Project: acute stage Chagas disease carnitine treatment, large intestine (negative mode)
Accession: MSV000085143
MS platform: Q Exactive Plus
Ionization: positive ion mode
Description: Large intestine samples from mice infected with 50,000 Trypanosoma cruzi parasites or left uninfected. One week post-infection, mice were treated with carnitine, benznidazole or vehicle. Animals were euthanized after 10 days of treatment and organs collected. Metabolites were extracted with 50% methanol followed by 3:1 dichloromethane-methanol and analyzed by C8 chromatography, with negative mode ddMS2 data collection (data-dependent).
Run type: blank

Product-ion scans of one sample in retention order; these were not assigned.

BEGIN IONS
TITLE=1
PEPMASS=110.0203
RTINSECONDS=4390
69.0452 10
72.9376 4
77.9992 47
87.0044 100
96.0096 5
110.0201 3
END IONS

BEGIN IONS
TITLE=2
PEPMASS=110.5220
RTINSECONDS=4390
56.9654 8
60.0450 5
69.0453 8
77.9992 21
78.9993 12
79.0183 7
83.0608 5
87.0044 42
88.0045 100
97.0098 21
END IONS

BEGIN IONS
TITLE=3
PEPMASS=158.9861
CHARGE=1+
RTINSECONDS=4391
56.9654 19
58.9611 54
76.9284 13
76.9334 59
90.9770 43
94.9437 13
97.9916 78
115.0468 22
116.0020 60
117.9596 100
117.9975 16
134.0122 19
136.0079 22
139.0177 15
END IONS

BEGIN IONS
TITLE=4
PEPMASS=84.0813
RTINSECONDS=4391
55.0549 2
56.0501 23
57.0536 1
67.0549 2
84.0811 100
END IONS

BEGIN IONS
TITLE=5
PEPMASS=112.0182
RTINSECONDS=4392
56.9654 4
68.0081 4
69.0452 10
70.0657 5
77.0133 3
79.9970 9
84.0812 3
88.0046 6
89.0023 100
94.0402 4
95.0242 29
98.0075 22
112.0181 8
END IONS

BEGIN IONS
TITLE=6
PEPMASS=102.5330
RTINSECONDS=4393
56.9654 100
59.0609 13
61.0078 4
70.0131 37
74.0969 3
79.0183 38
88.0237 4
END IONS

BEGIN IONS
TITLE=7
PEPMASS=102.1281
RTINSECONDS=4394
56.9654 100
61.0079 11
70.0131 33
79.0183 44
88.0234 7
102.1279 12
END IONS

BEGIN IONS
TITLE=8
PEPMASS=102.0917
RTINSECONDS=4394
56.9654 100
61.0078 9
70.0131 42
79.0183 43
88.0234 9
102.0915 5
END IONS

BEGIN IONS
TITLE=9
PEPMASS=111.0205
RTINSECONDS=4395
56.9655 10
60.0450 5
78.9994 17
79.0182 8
88.0046 100
97.0098 20
END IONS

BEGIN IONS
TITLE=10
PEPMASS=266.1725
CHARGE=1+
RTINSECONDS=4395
56.9653 13
81.0707 3
84.9600 4
86.9645 3
91.0539 3
98.9754 3
134.0327 5
230.2911 3
243.0529 9
243.0905 6
266.1715 100
END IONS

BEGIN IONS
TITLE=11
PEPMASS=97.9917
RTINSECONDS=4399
56.9655 100
57.0453 3
70.0656 5
END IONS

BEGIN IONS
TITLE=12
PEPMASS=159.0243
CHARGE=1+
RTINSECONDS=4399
56.9655 16
58.9611 58
76.9334 52
90.9770 49
94.9438 14
97.9916 76
115.0468 13
116.0019 56
117.9596 100
117.9976 18
134.0124 21
135.9703 13
136.0080 23
139.0174 12
END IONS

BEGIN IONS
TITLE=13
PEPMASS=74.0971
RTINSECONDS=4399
56.0502 42
57.0342 16
57.0454 4
74.0969 100
END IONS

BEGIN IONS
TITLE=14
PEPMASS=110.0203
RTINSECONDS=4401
69.0453 10
72.9374 4
77.9992 49
87.0044 100
96.0096 4
110.0199 5
END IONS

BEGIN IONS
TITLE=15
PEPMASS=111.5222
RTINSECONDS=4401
56.9654 17
60.0450 6
69.0453 6
70.0657 5
78.9995 12
79.0184 7
79.9971 8
88.0046 100
89.0023 53
95.0242 15
97.0099 26
98.0077 9
END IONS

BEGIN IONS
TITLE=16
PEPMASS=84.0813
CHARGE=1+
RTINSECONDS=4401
55.0549 2
56.0502 23
57.0534 1
67.0547 2
84.0811 100
END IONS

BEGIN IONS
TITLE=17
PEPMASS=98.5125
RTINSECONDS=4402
56.0501 10
56.9655 100
57.0453 9
58.0294 6
58.0658 3
70.0656 9
71.0609 6
81.0452 9
82.0655 9
END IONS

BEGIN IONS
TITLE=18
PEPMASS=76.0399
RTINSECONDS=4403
58.0294 12
58.0658 90
59.0372 100
76.0398 91
END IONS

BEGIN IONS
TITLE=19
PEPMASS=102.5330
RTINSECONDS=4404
56.9654 100
59.0610 4
70.0131 38
79.0183 33
88.0237 6
END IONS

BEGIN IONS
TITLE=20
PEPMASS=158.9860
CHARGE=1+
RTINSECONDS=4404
56.9655 16
58.9611 47
76.9284 11
76.9333 55
90.9769 40
94.9437 11
97.9916 66
115.0468 19
116.0019 52
117.9596 100
117.9975 15
134.0125 18
136.0081 17
139.0179 11
END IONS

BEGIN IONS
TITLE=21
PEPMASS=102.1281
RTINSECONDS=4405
56.9655 100
61.0079 8
70.0131 44
79.0183 49
88.0234 10
102.1280 12
END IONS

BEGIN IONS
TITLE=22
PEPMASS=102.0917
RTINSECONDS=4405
56.9655 100
61.0078 7
70.0131 39
79.0183 45
88.0236 8
102.0916 5
END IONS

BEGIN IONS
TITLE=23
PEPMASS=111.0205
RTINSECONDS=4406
56.9654 11
60.0449 4
78.9994 15
79.0184 8
83.0607 4
88.0046 100
97.0098 20
111.0203 6
END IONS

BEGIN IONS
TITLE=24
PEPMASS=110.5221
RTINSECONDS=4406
56.9655 9
60.0450 5
69.0452 7
77.9992 22
78.9994 15
79.0183 7
83.0607 4
87.0044 47
88.0046 100
97.0098 22
END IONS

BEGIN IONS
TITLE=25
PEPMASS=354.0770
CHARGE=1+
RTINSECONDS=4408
62.9822 18
64.9779 4
72.0812 3
104.0086 10
104.9926 23
132.9871 87
144.0397 3
146.0189 12
172.0344 8
216.0235 13
226.0686 9
244.0781 38
336.0653 26
354.0765 100
END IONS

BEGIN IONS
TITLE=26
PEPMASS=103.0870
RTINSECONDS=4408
56.9655 81
58.9614 18
59.0069 5
59.0610 100
68.0123 4
70.0131 13
71.0111 6
79.0184 19
80.0163 8
80.0348 4
85.0763 5
86.0604 6
91.0278 4
100.0247 4
END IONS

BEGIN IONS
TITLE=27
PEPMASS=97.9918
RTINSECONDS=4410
56.9654 100
70.0657 7
END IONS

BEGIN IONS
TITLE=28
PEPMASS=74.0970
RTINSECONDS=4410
56.0502 44
57.0342 18
57.0454 4
74.0969 100
END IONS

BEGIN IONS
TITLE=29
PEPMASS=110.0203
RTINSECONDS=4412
69.0453 9
72.9375 3
77.9992 48
87.0044 100
110.0200 4
END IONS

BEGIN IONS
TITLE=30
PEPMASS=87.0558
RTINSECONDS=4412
59.0610 20
60.0451 3
67.9044 2
70.0656 48
87.0556 100
END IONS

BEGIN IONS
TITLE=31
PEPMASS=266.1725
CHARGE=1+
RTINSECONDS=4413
56.9654 15
58.9610 4
64.9780 4
84.9601 4
95.0860 4
100.8496 3
136.0607 3
150.1143 3
196.9718 4
225.0430 5
243.0522 8
243.0892 10
266.1723 100
END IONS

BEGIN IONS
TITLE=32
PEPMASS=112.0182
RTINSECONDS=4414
56.9654 3
69.0452 8
70.0656 5
79.9970 11
84.0811 3
88.0046 6
89.0022 100
94.0402 4
95.0242 25
98.0075 23
112.0181 5
END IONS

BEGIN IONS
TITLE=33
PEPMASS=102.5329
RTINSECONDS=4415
56.9655 100
59.0610 9
61.0079 4
70.0131 45
74.0969 4
79.0184 42
88.0235 10
END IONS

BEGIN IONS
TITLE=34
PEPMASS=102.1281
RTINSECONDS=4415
56.9654 100
61.0078 7
70.0131 42
79.0183 48
88.0235 7
102.1278 14
END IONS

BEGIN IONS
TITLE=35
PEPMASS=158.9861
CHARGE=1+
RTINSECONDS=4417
56.9653 14
58.9611 55
76.9284 11
76.9333 50
90.9769 40
94.9437 14
97.9915 70
115.0467 13
116.0018 51
117.9595 100
117.9974 13
134.0123 20
136.0081 17
158.9858 12
END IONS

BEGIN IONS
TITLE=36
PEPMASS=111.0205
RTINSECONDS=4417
56.9654 11
60.0449 6
78.9994 17
79.0184 9
83.0608 4
88.0045 100
97.0097 23
111.0202 6
END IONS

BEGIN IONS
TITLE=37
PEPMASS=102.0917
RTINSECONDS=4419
56.9654 100
61.0078 6
70.0131 38
79.0183 42
88.0234 7
102.0916 3
END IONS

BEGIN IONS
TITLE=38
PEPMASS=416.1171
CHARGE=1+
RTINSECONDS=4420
64.9780 12
103.0390 12
166.9621 6
207.9890 8
208.9735 7
222.0054 9
249.9987 41
267.1906 7
268.0089 7
294.0939 7
338.0836 74
356.0949 28
398.1049 100
416.1149 84
END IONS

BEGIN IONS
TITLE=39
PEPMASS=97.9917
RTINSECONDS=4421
56.9654 100
70.0657 6
END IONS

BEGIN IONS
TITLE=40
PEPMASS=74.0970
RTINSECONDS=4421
56.0501 42
57.0341 16
57.0454 3
74.0969 100
END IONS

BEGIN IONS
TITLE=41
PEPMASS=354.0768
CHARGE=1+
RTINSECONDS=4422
62.9824 16
64.9779 3
104.0085 10
104.9924 21
132.9871 89
146.0192 6
216.0243 13
226.0679 12
244.0782 41
336.0650 22
354.0764 100
END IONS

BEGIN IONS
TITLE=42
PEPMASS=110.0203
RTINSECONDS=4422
69.0453 10
72.9375 3
77.9992 49
87.0044 100
96.0097 4
110.0201 4
END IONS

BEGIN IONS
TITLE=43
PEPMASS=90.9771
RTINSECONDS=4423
56.9655 16
59.0863 14
65.0391 20
73.0847 100
END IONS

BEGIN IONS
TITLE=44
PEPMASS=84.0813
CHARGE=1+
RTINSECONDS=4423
55.0549 2
56.0502 24
57.0535 1
67.0548 2
84.0812 100
END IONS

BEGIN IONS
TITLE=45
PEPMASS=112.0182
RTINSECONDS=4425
56.9654 3
69.0452 8
70.0657 5
79.9971 11
84.0811 3
88.0047 6
89.0023 100
95.0243 24
95.0605 3
98.0075 20
112.0181 6
END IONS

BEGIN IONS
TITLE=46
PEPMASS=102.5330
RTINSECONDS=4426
56.9654 100
59.0609 13
61.0078 5
70.0131 28
79.0183 29
88.0234 5
END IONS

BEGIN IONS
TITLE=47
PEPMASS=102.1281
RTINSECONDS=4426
56.9655 100
61.0080 8
70.0131 46
79.0183 43
88.0234 7
102.1278 14
END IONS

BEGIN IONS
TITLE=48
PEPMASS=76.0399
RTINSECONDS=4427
58.0294 14
58.0658 100
59.0372 98
76.0398 88
END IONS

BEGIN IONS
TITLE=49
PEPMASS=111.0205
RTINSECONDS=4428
56.9654 8
60.0451 5
78.9994 16
79.0184 6
83.0608 4
88.0046 100
97.0099 21
111.0204 3
END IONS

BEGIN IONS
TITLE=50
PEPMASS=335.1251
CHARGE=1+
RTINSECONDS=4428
56.9654 12
62.9432 6
62.9824 8
64.9779 11
74.0364 6
91.0547 9
148.9533 6
216.9216 11
266.8990 14
271.1212 6
335.1229 100
END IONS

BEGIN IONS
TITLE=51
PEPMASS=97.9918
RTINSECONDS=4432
56.9654 100
57.0453 3
70.0656 7
END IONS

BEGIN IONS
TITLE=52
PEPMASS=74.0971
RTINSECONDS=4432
56.0502 39
57.0342 15
57.0454 3
74.0969 100
END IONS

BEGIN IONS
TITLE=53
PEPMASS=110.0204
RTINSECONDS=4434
69.0453 12
72.9376 5
77.9992 58
87.0044 100
96.0094 4
110.0201 4
END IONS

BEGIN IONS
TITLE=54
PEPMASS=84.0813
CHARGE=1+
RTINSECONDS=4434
55.0549 2
56.0502 25
57.0535 2
67.0548 2
84.0812 100
END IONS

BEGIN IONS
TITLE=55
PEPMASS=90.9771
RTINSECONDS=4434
70.0807 77
73.0846 100
END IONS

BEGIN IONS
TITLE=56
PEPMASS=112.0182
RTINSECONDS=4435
69.0452 9
70.0658 4
79.9971 11
84.0811 3
88.0045 5
89.0023 100
94.0402 4
95.0243 27
95.0607 3
98.0076 25
112.0182 5
END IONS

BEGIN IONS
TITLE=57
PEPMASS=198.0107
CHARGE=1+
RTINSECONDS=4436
56.9655 63
69.0704 18
74.9314 100
74.9381 14
84.9600 16
97.9915 31
110.9754 17
115.9579 32
115.9653 36
133.9760 59
156.9924 35
174.9889 41
175.0031 16
193.0025 19
END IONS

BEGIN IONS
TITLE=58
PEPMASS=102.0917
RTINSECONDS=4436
56.9655 100
61.0079 8
70.0131 42
79.0183 43
88.0235 7
102.0913 6
END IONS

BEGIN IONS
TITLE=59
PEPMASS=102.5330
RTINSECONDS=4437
56.9655 100
59.0609 4
61.0080 4
70.0131 33
79.0184 40
88.0234 3
END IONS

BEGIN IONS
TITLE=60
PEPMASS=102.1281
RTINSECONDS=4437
56.9655 100
61.0079 6
70.0131 50
79.0183 40
88.0236 6
102.1279 14
END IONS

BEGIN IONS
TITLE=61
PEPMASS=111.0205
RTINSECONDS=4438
56.9654 9
60.0450 6
78.9994 14
79.0182 8
88.0045 100
97.0097 22
END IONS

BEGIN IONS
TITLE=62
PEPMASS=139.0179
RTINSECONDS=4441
56.9654 100
97.9915 19
121.0397 6
END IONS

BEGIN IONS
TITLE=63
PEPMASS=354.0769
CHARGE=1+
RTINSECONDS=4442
62.9825 15
64.9778 7
69.9024 13
72.0812 4
104.0082 9
104.9925 21
132.9870 98
146.0184 12
172.0342 7
216.0238 9
226.0686 8
244.0779 36
336.0657 28
354.0759 100
END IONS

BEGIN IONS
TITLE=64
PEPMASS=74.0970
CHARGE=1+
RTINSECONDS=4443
56.0501 43
57.0341 17
57.0454 3
74.0969 100
END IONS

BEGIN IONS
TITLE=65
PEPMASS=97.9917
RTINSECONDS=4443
56.9654 100
57.0454 3
70.0655 6
END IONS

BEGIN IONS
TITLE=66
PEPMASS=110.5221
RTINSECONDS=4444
56.9655 8
60.0451 5
69.0453 7
77.9992 23
78.9994 14
79.0183 7
83.0607 5
87.0044 41
88.0046 100
97.0098 21
END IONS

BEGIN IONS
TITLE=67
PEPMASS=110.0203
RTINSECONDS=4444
69.0452 11
72.9375 4
77.9992 52
87.0044 100
96.0096 4
110.0202 4
END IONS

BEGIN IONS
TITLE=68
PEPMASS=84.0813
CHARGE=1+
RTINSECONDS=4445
55.0549 2
56.0502 22
57.0535 1
67.0548 2
84.0811 100
END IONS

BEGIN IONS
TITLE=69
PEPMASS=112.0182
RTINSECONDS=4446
56.9655 4
69.0452 9
70.0656 4
77.0132 3
79.9970 10
88.0046 5
89.0022 100
95.0242 24
98.0075 22
112.0181 7
END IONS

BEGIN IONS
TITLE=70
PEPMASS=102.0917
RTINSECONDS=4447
56.9654 100
61.0079 9
70.0131 40
79.0183 45
88.0235 5
102.0915 4
END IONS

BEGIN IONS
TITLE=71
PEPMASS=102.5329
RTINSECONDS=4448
56.9654 100
58.0657 4
59.0609 9
61.0078 5
70.0131 38
79.0183 33
88.0235 5
END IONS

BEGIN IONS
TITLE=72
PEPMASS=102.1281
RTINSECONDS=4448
56.9654 100
61.0080 9
70.0130 51
79.0183 51
88.0235 8
102.1279 13
END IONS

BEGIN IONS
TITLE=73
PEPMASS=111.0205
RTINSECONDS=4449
56.9654 11
60.0449 6
70.0656 3
78.9994 18
79.0183 7
83.0608 3
88.0046 100
97.0098 28
111.0204 4
END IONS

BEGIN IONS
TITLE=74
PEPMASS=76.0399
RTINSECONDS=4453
58.0294 14
58.0658 100
59.0372 89
76.0398 90
END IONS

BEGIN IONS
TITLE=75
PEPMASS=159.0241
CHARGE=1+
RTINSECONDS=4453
56.9654 16
58.9611 57
76.9334 51
90.9770 41
94.9439 11
97.9916 77
115.0471 12
116.0019 54
117.9596 100
117.9975 15
134.0123 24
135.9700 10
136.0080 20
139.0176 14
END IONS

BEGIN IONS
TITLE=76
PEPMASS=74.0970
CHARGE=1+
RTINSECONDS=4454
56.0501 41
57.0341 16
57.0454 4
74.0969 100
END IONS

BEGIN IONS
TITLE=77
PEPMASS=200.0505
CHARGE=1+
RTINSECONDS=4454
56.9655 30
58.0658 33
58.9611 50
69.9030 25
76.9284 22
84.9600 8
97.9915 100
98.9757 12
116.0019 58
117.9976 50
134.0126 16
135.9698 16
136.0080 67
159.0240 25
END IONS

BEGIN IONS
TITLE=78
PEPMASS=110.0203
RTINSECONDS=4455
69.0453 9
72.9374 3
77.9992 52
87.0044 100
90.9479 3
96.0097 4
110.0201 4
END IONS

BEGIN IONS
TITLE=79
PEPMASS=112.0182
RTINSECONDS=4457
56.9655 3
69.0452 8
70.0657 4
79.9970 10
84.0811 4
88.0046 5
89.0023 100
95.0243 24
98.0075 24
112.0180 4
END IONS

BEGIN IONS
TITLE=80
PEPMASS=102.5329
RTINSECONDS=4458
56.9654 100
59.0610 10
60.0814 3
61.0078 7
70.0131 38
79.0183 40
88.0233 9
END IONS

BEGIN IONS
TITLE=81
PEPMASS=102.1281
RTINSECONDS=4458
56.9654 100
61.0078 6
70.0131 51
79.0183 46
88.0233 7
102.1279 10
END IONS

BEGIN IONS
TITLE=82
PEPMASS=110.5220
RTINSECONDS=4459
56.9654 8
60.0450 5
69.0453 7
77.9992 23
78.9993 12
79.0183 7
83.0608 4
87.0044 42
88.0046 100
97.0098 19
END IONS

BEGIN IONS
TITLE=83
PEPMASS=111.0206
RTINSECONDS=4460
56.9655 10
60.0449 5
69.9550 5
78.9994 17
79.0184 5
83.0607 3
88.0046 100
97.0097 18
111.0202 5
END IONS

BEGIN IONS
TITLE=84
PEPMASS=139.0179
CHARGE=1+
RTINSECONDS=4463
56.9655 100
97.9916 13
121.0392 12
END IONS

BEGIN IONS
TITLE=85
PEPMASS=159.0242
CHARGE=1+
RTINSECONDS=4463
56.9654 18
58.9611 47
76.9284 14
76.9333 52
90.9770 34
94.9438 11
97.9916 66
115.0469 14
116.0019 50
117.9596 100
117.9977 14
134.0125 17
135.9699 13
136.0081 19
END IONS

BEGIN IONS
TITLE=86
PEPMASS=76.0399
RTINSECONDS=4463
58.0294 12
58.0658 81
59.0372 100
76.0397 88
END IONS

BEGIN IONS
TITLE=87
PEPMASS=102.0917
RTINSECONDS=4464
56.9655 100
61.0079 7
70.0131 43
79.0183 47
88.0233 7
102.0916 4
END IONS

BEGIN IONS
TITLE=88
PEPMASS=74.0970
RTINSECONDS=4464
56.0501 43
57.0341 17
57.0454 3
74.0969 100
END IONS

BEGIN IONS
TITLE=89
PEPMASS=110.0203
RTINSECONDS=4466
69.0453 13
72.9376 5
77.9992 58
87.0044 100
96.0094 5
110.0202 5
END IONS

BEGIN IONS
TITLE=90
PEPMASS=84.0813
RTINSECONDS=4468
55.0549 2
56.0501 22
57.0535 1
67.0548 2
82.0656 1
84.0811 100
END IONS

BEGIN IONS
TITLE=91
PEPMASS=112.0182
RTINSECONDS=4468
56.9654 4
69.0453 10
70.0657 4
77.0134 3
79.9970 8
88.0044 6
89.0023 100
94.0402 3
95.0243 24
95.0606 3
98.0075 23
112.0181 7
END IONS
